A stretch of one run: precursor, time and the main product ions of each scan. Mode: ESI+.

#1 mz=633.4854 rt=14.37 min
strong (>30%): 633.485
medium (5-30%): 267.130 324.199 326.225 565.456 566.463 593.480 631.462 631.518
weak (<5%): 630.530

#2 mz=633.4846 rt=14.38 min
strong (>30%): 633.483
medium (5-30%): 241.118 267.129 565.447 631.451 631.521
weak (<5%): 173.051 324.203 566.421 566.457

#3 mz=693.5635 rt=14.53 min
strong (>30%): 693.564
medium (5-30%): 633.475 689.564
weak (<5%): 353.263 634.442 690.559 690.594 691.450 691.509 691.577

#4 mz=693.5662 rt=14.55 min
strong (>30%): 693.564
medium (5-30%): 101.073 353.268 690.565 691.462
weak (<5%): 216.924 634.427 689.571 690.474 691.573

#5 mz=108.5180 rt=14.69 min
strong (>30%): 87.008 97.010 98.015 99.948
medium (5-30%): 78.004 89.003 91.126 98.951 100.014 106.015

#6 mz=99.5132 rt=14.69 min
strong (>30%): 88.005 97.011
medium (5-30%): 89.004 98.007
weak (<5%): 78.999

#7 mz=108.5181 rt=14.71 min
strong (>30%): 87.005 97.011 98.013
medium (5-30%): 78.000 87.116 90.945 96.010 100.944 105.018 106.016

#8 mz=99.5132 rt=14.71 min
strong (>30%): 97.010 98.009
medium (5-30%): 79.003 88.006 89.004 96.009
weak (<5%): 79.901 79.999 80.996 92.952

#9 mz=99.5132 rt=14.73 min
strong (>30%): 87.006 96.010 97.011
medium (5-30%): 78.000 79.001 88.006 89.003 98.008
weak (<5%): 90.008 92.950

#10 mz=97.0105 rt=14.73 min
strong (>30%): 87.005
medium (5-30%): 78.002 94.881 95.019

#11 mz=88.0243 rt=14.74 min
strong (>30%): 77.998 86.008
medium (5-30%): 77.004 81.999

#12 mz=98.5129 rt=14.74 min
strong (>30%): 87.006 96.010
medium (5-30%): 77.999 86.009 88.006 89.004 95.013 97.011
weak (<5%): 86.908 90.949

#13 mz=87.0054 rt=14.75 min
strong (>30%): 77.004 85.009

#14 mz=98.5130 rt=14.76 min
strong (>30%): 87.005 96.010
medium (5-30%): 78.001 86.007 88.007 95.012 97.010
weak (<5%): 90.948

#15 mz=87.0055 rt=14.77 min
strong (>30%): 87.006
medium (5-30%): 75.000 77.004 82.982

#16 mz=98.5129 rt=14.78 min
strong (>30%): 87.006 96.010
medium (5-30%): 78.001 86.008 95.013
weak (<5%): 88.005 90.952 97.010

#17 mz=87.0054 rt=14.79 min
strong (>30%): 87.005
medium (5-30%): 75.013 85.009

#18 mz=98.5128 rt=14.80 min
strong (>30%): 87.005 96.011
medium (5-30%): 78.000 86.008 90.948 95.012 97.011
weak (<5%): 88.004

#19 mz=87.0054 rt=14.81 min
strong (>30%): 84.018 87.004
medium (5-30%): 77.000 77.910 77.942 81.996

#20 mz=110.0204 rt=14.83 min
strong (>30%): 87.005 96.010 99.014
medium (5-30%): 78.001 86.008 98.015 99.949 105.016
weak (<5%): 95.012 108.019

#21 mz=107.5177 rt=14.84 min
strong (>30%): 86.007 87.005 95.013 96.011
medium (5-30%): 78.000 88.953 93.025 97.954 98.014 105.019

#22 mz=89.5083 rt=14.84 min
strong (>30%): 87.006
medium (5-30%): 78.001 86.008
weak (<5%): 88.006

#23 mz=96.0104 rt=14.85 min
strong (>30%): 86.007 87.003 93.023 96.011

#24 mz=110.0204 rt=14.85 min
strong (>30%): 87.006 96.010 99.014
medium (5-30%): 78.000 86.007 98.015 105.016
weak (<5%): 95.012 97.011 108.019

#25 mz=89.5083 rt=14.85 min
strong (>30%): 87.006
medium (5-30%): 78.001 86.008
weak (<5%): 88.006

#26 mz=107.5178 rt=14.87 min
strong (>30%): 86.008 93.023
medium (5-30%): 75.011 77.006 78.059 87.006 95.011 96.010 98.016 104.032

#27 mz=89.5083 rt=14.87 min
strong (>30%): 87.005
medium (5-30%): 78.001 86.008
weak (<5%): 88.006

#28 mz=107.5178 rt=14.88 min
strong (>30%): 86.009 87.005 93.023 95.014
medium (5-30%): 79.021 95.053 96.013 98.014 99.015 105.026

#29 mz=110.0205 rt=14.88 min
strong (>30%): 87.005 96.011 99.014
medium (5-30%): 78.001 86.008 95.013 98.015 105.015 108.020
weak (<5%): 97.011

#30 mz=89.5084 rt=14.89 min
strong (>30%): 87.006
medium (5-30%): 78.001 86.008
weak (<5%): 88.006

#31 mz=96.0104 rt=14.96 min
strong (>30%): 87.006 96.010
medium (5-30%): 86.008 90.948
weak (<5%): 78.000 84.016

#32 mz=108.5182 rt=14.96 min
strong (>30%): 87.006 96.011
medium (5-30%): 78.000 86.008 90.948 93.021 97.010 99.949
weak (<5%): 88.004 105.014

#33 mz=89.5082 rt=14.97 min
strong (>30%): 87.006
medium (5-30%): 76.935 78.001
weak (<5%): 86.008 87.942 88.004

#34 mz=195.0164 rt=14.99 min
strong (>30%): 155.972 164.984 173.983
medium (5-30%): 116.960 132.959 144.983 148.987 152.984 156.970 170.975

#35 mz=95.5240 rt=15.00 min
strong (>30%): 87.005 90.948 93.020
medium (5-30%): 78.000 83.933

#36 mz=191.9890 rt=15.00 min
strong (>30%): 164.984
medium (5-30%): 90.947 100.944 135.046 139.973 143.976 149.013 151.974 163.985 166.989

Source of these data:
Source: Mus musculus
Instrument: maXis
Preparation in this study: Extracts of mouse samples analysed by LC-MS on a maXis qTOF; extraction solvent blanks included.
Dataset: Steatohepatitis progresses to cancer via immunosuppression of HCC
